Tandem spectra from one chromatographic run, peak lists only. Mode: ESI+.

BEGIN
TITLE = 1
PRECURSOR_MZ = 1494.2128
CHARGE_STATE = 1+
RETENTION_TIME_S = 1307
746.653(658)
747.659(999)
748.625(476)
760.684(76)
761.627(164)
762.634(73)
871.648(26)
929.937(29)
930.697(59)
931.747(51)
1435.191(48)
END

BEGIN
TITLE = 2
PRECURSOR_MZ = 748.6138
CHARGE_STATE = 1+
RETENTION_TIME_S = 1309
184.048(999)
185.038(280)
186.020(106)
END

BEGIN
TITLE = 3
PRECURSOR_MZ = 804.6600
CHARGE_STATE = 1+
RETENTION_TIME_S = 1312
292.344(43)
390.328(999)
415.357(589)
523.395(32)
619.649(21)
663.598(96)
746.725(23)
786.613(155)
END

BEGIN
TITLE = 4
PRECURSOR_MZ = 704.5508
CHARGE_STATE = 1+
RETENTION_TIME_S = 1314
95.086(36)
96.090(22)
121.102(36)
135.118(37)
171.837(23)
173.058(27)
184.074(94)
196.957(22)
246.766(24)
266.259(23)
266.287(65)
267.288(158)
268.292(40)
285.299(34)
313.277(77)
314.276(87)
315.285(23)
331.269(21)
339.290(584)
340.294(999)
341.296(636)
364.263(63)
365.265(107)
366.268(83)
388.740(22)
458.919(25)
473.785(30)
507.607(21)
END

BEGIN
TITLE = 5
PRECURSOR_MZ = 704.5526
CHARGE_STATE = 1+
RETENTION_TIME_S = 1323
311.322(21)
313.326(23)
339.342(85)
340.355(141)
341.355(101)
364.284(287)
365.302(427)
366.297(263)
392.369(72)
393.350(102)
394.328(87)
563.584(999)
564.246(31)
686.580(174)
END

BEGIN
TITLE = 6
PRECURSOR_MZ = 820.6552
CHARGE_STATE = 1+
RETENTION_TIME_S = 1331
184.048(360)
478.476(68)
504.431(49)
506.552(41)
524.477(39)
532.552(69)
534.465(23)
535.383(28)
552.497(24)
634.719(25)
635.775(164)
665.916(111)
678.547(114)
679.757(202)
759.703(46)
760.680(273)
761.643(999)
762.654(979)
763.465(22)
776.684(33)
802.125(24)
802.783(65)
END

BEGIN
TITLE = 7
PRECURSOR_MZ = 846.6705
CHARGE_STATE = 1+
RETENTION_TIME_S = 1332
184.012(195)
578.517(44)
661.705(394)
684.822(27)
705.575(34)
786.567(47)
788.599(999)
END

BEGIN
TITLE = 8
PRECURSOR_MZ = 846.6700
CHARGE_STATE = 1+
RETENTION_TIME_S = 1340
661.623(999)
705.587(635)
786.787(28)
787.836(62)
788.630(520)
END

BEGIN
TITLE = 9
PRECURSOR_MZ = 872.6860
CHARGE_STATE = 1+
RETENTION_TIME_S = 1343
504.357(42)
506.465(36)
588.353(25)
687.699(999)
731.529(57)
790.765(41)
812.592(361)
813.648(172)
814.634(68)
826.680(67)
855.703(25)
END

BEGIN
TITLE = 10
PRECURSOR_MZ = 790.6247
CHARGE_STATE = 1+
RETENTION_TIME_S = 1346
125.000(21)
167.980(31)
184.074(999)
185.077(179)
186.078(53)
441.239(24)
506.263(29)
END

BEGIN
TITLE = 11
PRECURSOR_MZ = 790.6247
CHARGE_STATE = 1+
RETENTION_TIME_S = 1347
184.016(999)
185.020(213)
186.072(39)
441.233(39)
443.311(22)
484.249(23)
506.234(164)
508.350(47)
746.521(50)
747.522(96)
END

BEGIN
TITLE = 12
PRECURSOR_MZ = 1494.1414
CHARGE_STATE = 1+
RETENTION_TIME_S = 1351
605.568(999)
606.626(612)
607.563(121)
727.037(106)
734.720(184)
746.599(149)
747.660(367)
748.529(387)
760.749(27)
790.822(150)
793.016(154)
802.711(65)
917.857(99)
1404.346(86)
END

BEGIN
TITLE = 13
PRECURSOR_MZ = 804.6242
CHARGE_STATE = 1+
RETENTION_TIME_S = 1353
184.045(153)
185.036(34)
392.346(385)
413.363(171)
605.628(249)
745.659(271)
746.586(999)
747.280(26)
786.634(71)
END

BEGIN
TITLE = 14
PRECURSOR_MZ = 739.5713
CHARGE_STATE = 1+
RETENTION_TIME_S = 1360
163.975(40)
236.251(43)
264.318(296)
265.325(70)
400.352(121)
414.370(54)
483.408(35)
558.600(366)
559.711(205)
560.763(53)
575.632(35)
576.678(129)
577.725(101)
597.660(43)
615.665(50)
694.977(68)
695.629(999)
696.598(811)
END

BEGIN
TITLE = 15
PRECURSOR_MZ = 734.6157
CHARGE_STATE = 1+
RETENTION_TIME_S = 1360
184.028(105)
537.573(22)
555.512(46)
593.557(999)
614.596(54)
636.565(183)
END

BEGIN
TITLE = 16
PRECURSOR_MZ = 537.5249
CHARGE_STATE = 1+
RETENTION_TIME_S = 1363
113.146(72)
127.141(89)
137.179(38)
141.154(124)
151.192(40)
169.125(188)
225.231(279)
239.298(100)
281.277(999)
282.276(119)
297.310(382)
504.291(66)
519.671(69)
520.388(53)
END

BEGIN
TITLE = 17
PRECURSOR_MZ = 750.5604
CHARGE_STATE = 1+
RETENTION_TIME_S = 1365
120.966(76)
146.982(46)
164.009(110)
184.053(42)
184.074(999)
185.077(248)
186.078(86)
307.303(27)
439.225(27)
587.543(24)
609.523(45)
626.576(41)
707.500(113)
750.553(44)
END

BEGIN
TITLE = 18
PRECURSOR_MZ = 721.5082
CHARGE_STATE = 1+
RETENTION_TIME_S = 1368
183.999(910)
185.073(109)
279.235(49)
337.284(22)
371.403(34)
417.302(44)
437.261(44)
438.226(29)
465.490(56)
467.336(40)
481.261(282)
532.544(22)
575.481(60)
577.338(48)
578.533(90)
579.664(63)
580.574(412)
583.581(49)
597.617(30)
601.597(490)
623.559(999)
624.443(23)
641.588(31)
647.273(25)
661.226(51)
663.666(38)
675.566(25)
703.713(63)
END

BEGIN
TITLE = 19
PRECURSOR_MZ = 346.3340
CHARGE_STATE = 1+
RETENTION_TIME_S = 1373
79.083(41)
93.123(40)
95.085(121)
101.132(25)
107.099(53)
111.153(90)
115.149(32)
121.090(241)
125.112(35)
129.165(26)
135.110(247)
136.169(49)
138.184(33)
149.132(92)
150.136(39)
154.171(21)
163.160(38)
167.155(27)
198.230(21)
253.316(92)
254.299(550)
271.295(142)
272.301(999)
END

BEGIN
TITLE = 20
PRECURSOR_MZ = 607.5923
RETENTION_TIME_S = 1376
95.086(51)
97.101(26)
114.963(28)
121.101(27)
127.131(29)
162.138(28)
187.785(28)
203.146(25)
252.154(25)
264.267(32)
266.253(32)
285.831(27)
317.871(28)
324.046(32)
346.339(27)
390.176(26)
439.207(121)
495.267(999)
551.329(593)
588.975(27)
END

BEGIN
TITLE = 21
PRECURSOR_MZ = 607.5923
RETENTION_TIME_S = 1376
300.290(229)
301.308(170)
347.382(188)
495.409(144)
551.319(999)
551.960(36)
570.731(25)
571.770(106)
572.627(605)
589.813(126)
590.670(549)
END

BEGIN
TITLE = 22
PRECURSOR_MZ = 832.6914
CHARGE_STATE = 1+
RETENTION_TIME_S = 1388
110.055(24)
127.964(20)
153.860(21)
160.130(21)
161.936(22)
167.981(72)
184.074(251)
197.155(21)
233.823(22)
235.850(23)
260.823(23)
320.201(22)
349.054(28)
415.325(85)
504.954(25)
591.565(23)
603.876(44)
750.535(52)
774.540(999)
775.538(25)
END

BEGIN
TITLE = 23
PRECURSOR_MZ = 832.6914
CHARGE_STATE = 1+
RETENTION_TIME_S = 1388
415.352(53)
418.368(95)
492.492(25)
523.504(26)
551.540(23)
579.401(22)
647.734(129)
691.616(190)
730.750(96)
731.599(168)
745.625(28)
748.593(21)
769.643(23)
772.763(36)
773.617(37)
774.556(999)
775.593(197)
789.568(63)
814.783(37)
832.693(864)
END

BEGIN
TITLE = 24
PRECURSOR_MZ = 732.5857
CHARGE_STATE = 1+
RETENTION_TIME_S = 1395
339.314(47)
340.323(57)
341.341(42)
364.306(29)
365.305(39)
366.297(21)
392.328(148)
393.337(240)
394.317(148)
591.580(999)
714.621(73)
END

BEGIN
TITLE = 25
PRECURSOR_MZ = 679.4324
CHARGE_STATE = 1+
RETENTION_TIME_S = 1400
511.362(105)
567.257(647)
622.746(391)
623.465(999)
661.567(115)
662.511(281)
END

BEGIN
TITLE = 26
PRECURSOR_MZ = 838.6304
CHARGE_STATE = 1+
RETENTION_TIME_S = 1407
146.982(999)
467.255(41)
633.584(382)
652.603(45)
653.606(149)
654.610(504)
655.562(579)
777.599(30)
778.602(232)
779.557(218)
838.633(96)
END

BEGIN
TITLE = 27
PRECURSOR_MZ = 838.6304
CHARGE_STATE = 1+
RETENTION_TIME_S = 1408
655.622(120)
777.695(68)
778.687(324)
779.804(999)
END

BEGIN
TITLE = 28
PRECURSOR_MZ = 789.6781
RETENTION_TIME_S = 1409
184.086(999)
185.098(224)
186.203(43)
665.742(26)
770.858(64)
771.754(117)
END

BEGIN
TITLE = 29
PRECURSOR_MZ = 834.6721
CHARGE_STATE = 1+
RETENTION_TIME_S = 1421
146.982(48)
612.610(10)
630.620(9)
652.602(358)
776.595(122)
834.673(999)
END

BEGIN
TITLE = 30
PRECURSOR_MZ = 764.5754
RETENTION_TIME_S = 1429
184.069(111)
185.036(31)
294.282(94)
296.345(31)
507.388(34)
579.504(65)
605.775(26)
617.555(38)
618.741(95)
621.548(29)
622.637(41)
623.533(375)
639.558(125)
640.598(999)
643.526(40)
644.597(55)
663.589(45)
668.611(63)
675.794(27)
679.526(26)
696.997(38)
704.549(75)
705.808(45)
721.618(148)
745.568(358)
746.668(444)
747.687(63)
748.553(66)
END

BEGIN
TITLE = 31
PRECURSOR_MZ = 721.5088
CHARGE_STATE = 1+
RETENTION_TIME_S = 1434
183.990(999)
185.109(141)
366.418(189)
406.084(75)
435.419(99)
437.276(398)
443.367(76)
449.303(63)
465.412(149)
482.581(68)
492.312(68)
509.650(59)
539.786(82)
551.406(128)
579.660(100)
580.569(238)
597.604(231)
633.038(60)
639.269(96)
647.732(68)
661.614(230)
663.613(89)
685.697(72)
689.878(254)
691.708(68)
702.628(214)
703.682(567)
704.652(107)
END

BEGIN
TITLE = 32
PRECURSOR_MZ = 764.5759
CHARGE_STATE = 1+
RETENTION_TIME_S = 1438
102.128(23)
146.982(323)
184.074(25)
600.610(34)
618.621(26)
640.602(999)
END

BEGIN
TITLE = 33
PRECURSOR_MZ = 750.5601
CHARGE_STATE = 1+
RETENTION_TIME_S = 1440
184.014(317)
185.121(113)
359.295(59)
364.383(152)
387.369(113)
390.347(127)
392.405(49)
459.343(30)
583.482(37)
609.639(83)
625.719(90)
626.672(999)
627.707(30)
647.969(31)
651.786(63)
652.812(54)
663.507(212)
665.773(34)
688.044(37)
690.543(94)
692.639(268)
694.831(49)
706.610(35)
707.638(235)
714.539(32)
732.005(154)
732.857(161)
742.045(40)
END

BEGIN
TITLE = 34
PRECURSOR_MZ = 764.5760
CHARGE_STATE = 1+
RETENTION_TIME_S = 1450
184.059(37)
186.110(23)
354.290(20)
414.408(21)
441.347(63)
497.384(82)
498.467(64)
523.540(61)
524.443(28)
579.647(30)
617.739(41)
618.732(47)
623.830(74)
639.581(37)
640.694(999)
641.474(42)
643.673(135)
644.772(252)
663.682(45)
665.767(164)
666.732(372)
696.318(21)
704.692(23)
721.634(247)
745.827(188)
746.699(251)
747.576(23)
END

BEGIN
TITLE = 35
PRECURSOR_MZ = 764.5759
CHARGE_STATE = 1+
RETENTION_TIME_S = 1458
184.132(84)
308.350(95)
427.463(47)
457.522(47)
495.396(532)
496.361(219)
617.726(63)
621.818(109)
622.636(55)
623.728(306)
625.679(49)
639.762(45)
640.713(566)
643.740(450)
644.845(497)
663.412(95)
665.700(796)
666.726(999)
704.686(41)
705.656(48)
706.560(47)
720.618(42)
721.637(166)
728.613(44)
745.676(638)
746.694(699)
747.726(43)
748.481(65)
END

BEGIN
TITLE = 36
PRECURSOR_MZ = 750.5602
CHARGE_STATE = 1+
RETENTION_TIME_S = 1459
184.114(322)
185.141(77)
247.130(52)
342.980(64)
364.336(220)
387.395(137)
390.362(254)
412.399(52)
439.189(74)
468.215(49)
542.187(54)
581.862(72)
625.805(217)
626.733(999)
648.603(56)
663.571(383)
668.627(135)
670.557(82)
676.520(56)
689.660(172)
692.588(555)
706.563(49)
707.635(436)
714.540(77)
722.408(139)
732.097(231)
732.795(367)
742.221(77)
END

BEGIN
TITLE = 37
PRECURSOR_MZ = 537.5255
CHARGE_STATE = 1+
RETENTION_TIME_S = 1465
111.109(21)
113.055(188)
123.160(89)
125.076(40)
127.095(249)
137.097(94)
141.105(227)
151.158(77)
155.088(300)
169.128(284)
183.160(113)
197.038(27)
211.254(31)
225.174(438)
239.232(144)
257.322(71)
263.294(399)
281.233(999)
282.304(59)
297.272(485)
309.378(32)
504.091(42)
519.538(52)
520.336(36)
END

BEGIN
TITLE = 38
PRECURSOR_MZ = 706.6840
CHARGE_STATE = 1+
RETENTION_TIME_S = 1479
91.942(77)
157.922(80)
184.074(999)
247.201(84)
342.048(86)
347.348(78)
353.047(81)
357.358(85)
452.712(77)
468.056(81)
477.780(88)
487.764(86)
580.367(237)
601.510(80)
617.144(83)
END

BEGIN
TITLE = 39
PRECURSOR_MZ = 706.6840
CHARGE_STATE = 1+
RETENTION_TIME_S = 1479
184.065(202)
313.346(52)
335.208(116)
341.257(49)
348.104(103)
356.727(308)
357.401(74)
359.375(93)
420.376(72)
454.235(121)
565.610(119)
567.491(113)
575.499(97)
576.684(108)
579.730(567)
580.520(999)
617.447(59)
621.346(77)
624.573(72)
625.523(71)
628.692(101)
630.625(519)
631.892(58)
632.656(100)
646.528(66)
648.577(369)
675.638(172)
688.589(355)
END

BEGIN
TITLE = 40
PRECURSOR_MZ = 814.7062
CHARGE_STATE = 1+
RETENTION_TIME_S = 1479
184.074(999)
185.077(82)
224.766(29)
264.269(190)
265.274(163)
292.366(32)
320.733(27)
386.928(34)
422.265(37)
473.414(32)
523.868(32)
628.964(30)
658.043(33)
674.840(37)
END

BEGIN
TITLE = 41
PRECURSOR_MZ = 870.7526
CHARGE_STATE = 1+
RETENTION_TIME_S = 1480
184.058(138)
632.668(150)
650.629(82)
794.685(999)
810.880(22)
812.022(115)
812.737(287)
END

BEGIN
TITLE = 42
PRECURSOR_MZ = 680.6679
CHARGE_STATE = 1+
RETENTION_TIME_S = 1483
203.160(30)
208.116(34)
266.327(41)
327.373(38)
341.204(46)
356.181(105)
367.402(47)
382.430(58)
383.393(98)
395.266(37)
396.707(81)
427.222(33)
451.659(35)
487.476(55)
536.231(30)
556.542(48)
598.295(112)
599.099(44)
604.699(72)
613.301(30)
619.893(152)
620.643(112)
622.651(382)
624.403(40)
644.735(185)
652.725(123)
662.623(918)
663.497(999)
END

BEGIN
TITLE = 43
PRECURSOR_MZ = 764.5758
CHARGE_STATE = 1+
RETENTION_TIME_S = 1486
102.128(999)
184.074(204)
185.077(97)
223.065(60)
281.343(57)
324.060(55)
343.425(53)
396.955(54)
426.302(59)
476.416(59)
483.542(57)
528.865(67)
623.509(59)
630.357(57)
745.541(66)
746.539(517)
END

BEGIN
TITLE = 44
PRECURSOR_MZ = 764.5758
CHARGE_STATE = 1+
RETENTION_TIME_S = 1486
184.069(67)
463.325(27)
479.819(36)
497.551(26)
521.380(46)
579.706(49)
605.824(29)
617.803(29)
623.372(70)
624.381(38)
627.571(52)
640.706(125)
641.671(44)
650.578(44)
651.589(27)
662.671(58)
663.398(164)
673.655(44)
674.495(38)
703.680(38)
704.616(93)
705.614(84)
706.685(117)
728.487(26)
745.575(691)
746.578(999)
747.520(32)
748.565(79)
END

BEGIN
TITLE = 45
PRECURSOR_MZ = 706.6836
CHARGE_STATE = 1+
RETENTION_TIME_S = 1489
184.059(605)
294.285(49)
319.313(51)
356.336(157)
393.324(136)
399.822(52)
433.140(54)
454.460(158)
468.458(145)
486.533(50)
500.610(45)
549.557(47)
565.806(155)
567.131(40)
574.422(130)
579.427(172)
580.516(999)
590.319(40)
601.573(48)
619.431(43)
623.099(79)
624.553(81)
630.802(84)
646.439(165)
648.657(276)
675.714(276)
687.030(48)
688.767(683)
END

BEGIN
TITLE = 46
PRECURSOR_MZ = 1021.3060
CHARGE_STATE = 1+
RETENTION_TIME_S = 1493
838.872(35)
839.907(359)
937.016(22)
940.689(52)
954.439(32)
962.940(157)
963.834(999)
989.846(41)
1002.427(20)
1004.718(69)
1014.727(32)
END

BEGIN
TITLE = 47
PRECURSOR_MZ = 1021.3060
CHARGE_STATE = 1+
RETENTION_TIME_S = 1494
575.596(210)
709.684(147)
710.594(167)
711.826(253)
738.647(158)
739.994(180)
867.803(147)
876.791(352)
877.906(177)
879.964(139)
880.893(152)
881.811(346)
889.406(161)
938.601(253)
939.453(423)
947.934(190)
953.749(137)
961.043(207)
961.925(530)
962.695(306)
963.586(142)
966.913(190)
974.820(244)
975.680(251)
989.061(999)
990.070(463)
1003.081(460)
1004.059(914)
END

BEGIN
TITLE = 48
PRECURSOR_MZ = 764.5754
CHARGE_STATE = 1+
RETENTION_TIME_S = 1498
184.079(47)
491.476(26)
496.534(49)
508.580(33)
509.431(34)
526.466(30)
566.097(31)
579.611(43)
607.544(33)
617.799(83)
621.642(29)
623.780(92)
624.606(33)
640.694(93)
649.204(32)
663.709(53)
674.700(34)
677.170(41)
679.651(76)
703.801(68)
704.761(88)
705.514(41)
706.730(74)
721.611(51)
745.719(561)
746.668(999)
747.728(39)
748.663(143)
END

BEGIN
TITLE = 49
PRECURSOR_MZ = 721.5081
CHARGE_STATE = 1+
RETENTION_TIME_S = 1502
184.077(999)
338.394(452)
366.348(175)
371.232(138)
410.454(204)
437.340(179)
455.268(142)
465.321(199)
506.404(146)
524.384(124)
575.403(132)
576.861(237)
579.526(127)
594.506(141)
597.594(277)
599.537(103)
603.773(170)
609.631(103)
615.087(95)
623.632(132)
634.739(121)
636.476(109)
639.684(103)
661.572(286)
663.430(329)
702.925(638)
703.674(776)
712.493(180)
END

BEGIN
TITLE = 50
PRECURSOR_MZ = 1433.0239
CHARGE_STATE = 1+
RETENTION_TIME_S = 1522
786.551(253)
816.691(309)
830.418(280)
831.693(268)
832.717(253)
839.535(290)
840.534(579)
842.862(458)
844.649(343)
853.694(258)
854.641(825)
858.555(468)
867.193(671)
868.605(475)
871.538(999)
872.428(943)
876.652(359)
884.309(487)
886.629(443)
896.082(548)
896.758(450)
1170.363(248)
1178.996(655)
1284.121(517)
1371.106(510)
1400.631(263)
1403.994(342)
1414.085(365)
END

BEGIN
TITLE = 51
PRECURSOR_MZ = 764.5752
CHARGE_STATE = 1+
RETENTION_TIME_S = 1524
325.061(27)
479.385(26)
496.548(33)
507.434(31)
535.438(46)
551.661(54)
579.722(35)
594.578(32)
595.616(46)
617.534(32)
623.589(71)
635.627(33)
662.954(42)
663.645(61)
665.877(22)
674.689(55)
679.058(26)
682.385(51)
704.361(160)
705.472(45)
706.686(63)
707.806(26)
721.586(59)
729.441(45)
745.665(605)
746.673(999)
747.864(94)
748.712(112)
END

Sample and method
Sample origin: Homo sapiens
MS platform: LTQ Orbitrap Velos
Run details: time: 48 h; material: cells; strain: HEK293T; treatment: viral protein orf8 plasmid
Title: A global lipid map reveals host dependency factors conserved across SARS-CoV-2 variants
